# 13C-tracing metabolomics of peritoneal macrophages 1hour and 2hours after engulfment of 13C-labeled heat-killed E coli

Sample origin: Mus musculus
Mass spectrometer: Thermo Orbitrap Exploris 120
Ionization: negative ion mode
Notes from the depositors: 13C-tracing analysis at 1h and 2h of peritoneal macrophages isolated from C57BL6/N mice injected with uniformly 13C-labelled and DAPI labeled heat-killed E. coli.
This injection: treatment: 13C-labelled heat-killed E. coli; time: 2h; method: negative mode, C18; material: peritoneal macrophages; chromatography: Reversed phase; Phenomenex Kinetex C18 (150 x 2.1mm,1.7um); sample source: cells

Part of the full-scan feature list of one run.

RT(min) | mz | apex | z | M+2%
0.56 | 219.062 | 1.6e5 | - | -
0.56 | 390.900 | 1.5e5 | - | -
0.56 | 364.944 | 1.4e5 | - | -
0.56 | 230.007 | 1.4e5 | - | -
0.56 | 559.068 | 1.4e5 | - | -
0.56 | 539.949 | 1.1e5 | - | -
0.56 | 98.967 | 1.1e5 | - | -
0.56 | 494.092 | 1.1e5 | - | -
0.56 | 477.077 | 8.9e4 | - | -
0.56 | 428.847 | 8.7e4 | - | -
0.56 | 258.039 | 8.0e4 | - | -
0.56 | 137.028 | 6.6e5 | - | -
0.56 | 168.836 | 4.4e5 | - | -
0.56 | 172.830 | 4.2e5 | - | -
0.56 | 217.083 | 3.4e5 | - | -
0.56 | 640.140 | 3.3e5 | 1 | -
0.56 | 333.059 | 2.9e5 | - | -
0.56 | 98.974 | 2.9e5 | - | -
0.56 | 193.035 | 2.8e5 | - | -
0.56 | 510.244 | 2.5e5 | - | -
0.56 | 158.925 | 2.4e5 | - | -
0.56 | 445.053 | 2.2e5 | - | -
0.56 | 187.996 | 1.5e5 | - | -
0.56 | 102.056 | 1.5e5 | - | -
0.56 | 510.087 | 1.5e5 | - | -
0.56 | 99.926 | 1.3e5 | - | -
0.56 | 152.886 | 1.3e5 | - | -
0.56 | 420.022 | 1.2e5 | - | -
0.56 | 431.036 | 1.2e5 | - | -
0.56 | 180.900 | 1.2e5 | - | -
0.56 | 267.072 | 1.1e5 | - | -
0.56 | 207.015 | 1.0e5 | - | -
0.56 | 215.869 | 1.0e5 | - | -
0.56 | 111.009 | 9.4e4 | - | -
0.56 | 508.237 | 9.0e4 | - | -
0.56 | 201.052 | 8.1e4 | - | -
0.56 | 326.980 | 7.9e4 | - | -
0.56 | 178.939 | 7.7e4 | - | -
0.56 | 249.040 | 7.2e4 | - | -
0.57 | 322.045 | 5.8e5 | - | -
0.57 | 126.965 | 5.6e5 | - | -
0.57 | 197.895 | 5.5e5 | 1 | -
0.57 | 208.986 | 5.2e5 | - | -
0.57 | 231.099 | 4.6e5 | - | -
0.57 | 165.040 | 4.1e5 | - | -
0.57 | 421.005 | 4.1e5 | - | -
0.57 | 171.006 | 3.7e5 | - | -
0.57 | 178.884 | 3.2e5 | - | -
0.57 | 242.991 | 3.1e5 | - | -
0.57 | 147.030 | 3.1e5 | - | -
0.57 | 206.870 | 2.7e5 | - | -
0.57 | 208.867 | 2.3e5 | - | -
0.57 | 342.060 | 2.3e5 | - | -
0.57 | 129.019 | 2.2e5 | - | -
0.57 | 509.241 | 2.0e5 | - | -
0.57 | 156.925 | 2.0e5 | - | -
0.57 | 110.985 | 1.9e5 | - | -
0.57 | 236.078 | 1.8e5 | - | -
0.57 | 210.983 | 1.7e5 | - | -
0.57 | 116.035 | 1.7e5 | - | -
0.57 | 248.053 | 1.7e5 | - | -
0.57 | 343.020 | 1.6e5 | - | -
0.57 | 161.022 | 1.6e5 | - | -
0.57 | 166.975 | 1.5e5 | - | -
0.57 | 379.972 | 1.4e5 | - | -
0.57 | 80.975 | 1.2e5 | - | -
0.57 | 113.024 | 1.2e5 | - | -
0.57 | 119.035 | 1.1e5 | - | -
0.57 | 171.041 | 1.1e5 | - | -
0.57 | 213.017 | 1.1e5 | - | -
0.57 | 344.075 | 1.1e5 | - | -
0.57 | 172.832 | 1.1e5 | - | -
0.57 | 274.872 | 9.6e4 | - | -
0.57 | 343.098 | 9.3e4 | - | -
0.57 | 189.052 | 8.5e4 | - | -
0.57 | 424.966 | 8.1e4 | - | -
0.57 | 259.808 | 7.5e4 | - | -
0.57 | 189.863 | 7.5e4 | - | -
0.57 | 217.866 | 7.4e4 | - | -
0.57 | 100.934 | 7.3e4 | - | -
0.57 | 212.104 | 7.3e4 | - | -
0.57 | 406.076 | 7.2e4 | - | -
0.57 | 251.063 | 6.9e4 | - | -
0.57 | 325.091 | 6.9e4 | - | -
0.57 | 163.840 | 6.5e5 | - | -
0.57 | 165.837 | 6.4e5 | - | -
0.57 | 173.009 | 5.4e5 | - | -
0.57 | 80.917 | 5.3e5 | - | -
0.57 | 344.997 | 3.3e5 | 1 | -
0.57 | 211.001 | 3.2e5 | - | -
0.57 | 188.866 | 2.6e5 | - | -
0.57 | 168.043 | 2.6e5 | - | -
0.57 | 146.867 | 2.4e5 | - | -
0.57 | 124.991 | 2.3e5 | - | -
0.57 | 167.834 | 2.2e5 | - | -
0.57 | 71.014 | 2.1e5 | - | -
0.57 | 294.029 | 2.0e5 | - | -
0.57 | 237.989 | 2.0e5 | - | -
0.57 | 142.999 | 2.0e5 | - | -
0.57 | 144.870 | 1.9e5 | - | -
0.57 | 179.892 | 1.7e5 | - | -
0.57 | 178.894 | 1.6e5 | - | -
0.57 | 218.035 | 1.5e5 | - | -
0.57 | 164.838 | 1.4e5 | - | -
0.57 | 156.866 | 1.4e5 | - | -
0.57 | 366.104 | 1.3e5 | - | -
0.57 | 159.066 | 1.3e5 | - | -
0.57 | 290.088 | 1.3e5 | - | -
0.57 | 337.078 | 1.2e5 | - | -
0.57 | 173.046 | 1.1e5 | - | -
0.57 | 445.017 | 1.0e5 | - | -
0.57 | 254.913 | 9.9e4 | - | -
0.57 | 177.860 | 9.5e4 | - | -
0.57 | 257.811 | 9.3e4 | - | -
0.57 | 210.931 | 8.9e4 | - | -
0.57 | 646.696 | 8.9e4 | 2 | -
0.57 | 212.999 | 8.5e4 | - | -
0.57 | 404.020 | 8.2e4 | - | -
0.57 | 186.041 | 8.2e4 | - | -
0.57 | 147.019 | 8.1e4 | - | -
0.57 | 249.055 | 8.1e4 | - | -
0.57 | 254.878 | 7.5e4 | - | -
0.57 | 287.841 | 7.0e4 | - | -
0.57 | 273.002 | 7.0e4 | - | -
0.58 | 347.040 | 6.1e5 | - | -
0.58 | 172.989 | 4.2e5 | - | -
0.58 | 203.067 | 2.9e5 | - | -
0.58 | 243.968 | 2.3e5 | - | -
0.58 | 287.052 | 2.2e5 | - | -
0.58 | 164.836 | 2.1e5 | - | -
0.58 | 252.881 | 1.9e5 | - | -
0.58 | 198.893 | 1.8e5 | - | -
0.58 | 250.880 | 1.7e5 | - | -
0.58 | 226.012 | 1.6e5 | - | -
0.58 | 92.034 | 1.5e5 | - | -
0.58 | 460.028 | 1.4e5 | - | -
0.58 | 311.093 | 1.3e5 | - | -
0.58 | 249.881 | 1.3e5 | - | -
0.58 | 280.036 | 1.3e5 | - | -
0.58 | 180.860 | 1.2e5 | - | -
0.58 | 248.880 | 1.1e5 | - | -
0.58 | 173.057 | 9.9e4 | - | -
0.58 | 199.001 | 9.6e4 | - | -
0.58 | 254.883 | 9.5e4 | - | -
0.58 | 225.841 | 9.5e4 | - | -
0.58 | 112.999 | 9.1e4 | - | -
0.58 | 286.843 | 8.8e4 | - | -
0.58 | 269.119 | 8.0e4 | - | -
0.58 | 367.067 | 7.3e4 | - | -
0.58 | 336.887 | 7.2e4 | - | -
0.58 | 344.968 | 6.8e4 | - | -
0.58 | 189.040 | 5.0e5 | - | -
0.58 | 404.053 | 4.8e5 | - | -
0.58 | 274.141 | 3.5e5 | - | -
0.58 | 75.009 | 2.8e5 | - | -
0.58 | 350.109 | 1.9e5 | - | -
0.58 | 307.074 | 1.2e5 | - | -
0.58 | 406.002 | 1.1e5 | - | -
0.58 | 72.993 | 1.0e5 | - | -
0.58 | 426.035 | 1.0e5 | - | -
0.58 | 302.055 | 9.9e4 | - | -
0.58 | 246.882 | 9.9e4 | - | -
0.58 | 338.067 | 9.8e4 | - | -
0.58 | 492.069 | 9.8e4 | - | -
0.58 | 602.196 | 8.4e4 | - | -
0.58 | 178.859 | 8.1e4 | - | -
0.58 | 228.064 | 6.9e4 | - | -
0.59 | 87.009 | 3.9e5 | - | -
0.59 | 218.078 | 2.9e5 | - | -
0.59 | 303.141 | 1.5e5 | - | -
0.59 | 98.025 | 1.4e5 | - | -
0.59 | 138.890 | 1.4e5 | - | -
0.59 | 171.947 | 1.3e5 | - | -
0.59 | 289.044 | 9.0e4 | - | -
0.59 | 118.900 | 7.2e4 | - | -
0.59 | 110.976 | 6.3e5 | - | -
0.59 | 161.057 | 4.1e5 | - | -
0.59 | 104.035 | 3.7e5 | - | -
0.59 | 239.017 | 3.0e5 | - | -
0.59 | 259.105 | 1.4e5 | - | -
0.59 | 302.147 | 1.3e5 | - | -
0.60 | 245.114 | 6.3e5 | - | -
0.60 | 202.083 | 5.1e5 | - | -
0.60 | 166.018 | 3.4e5 | - | -
0.60 | 273.121 | 2.7e5 | - | -
0.60 | 188.068 | 1.1e5 | - | -
0.60 | 192.959 | 9.9e4 | - | -
0.60 | 201.802 | 4.7e5 | - | -
0.60 | 246.110 | 3.9e5 | - | -
0.60 | 219.099 | 3.6e5 | - | -
0.60 | 221.984 | 3.4e5 | - | -
0.60 | 214.049 | 2.9e5 | - | -
0.60 | 135.060 | 2.5e5 | - | -
0.60 | 193.816 | 2.1e5 | - | -
0.60 | 133.992 | 2.1e5 | - | -
0.60 | 76.031 | 2.0e5 | - | -
0.60 | 172.038 | 1.7e5 | - | -
0.60 | 242.080 | 1.6e5 | - | -
0.60 | 107.045 | 1.3e5 | - | -
0.60 | 309.109 | 9.9e4 | - | -
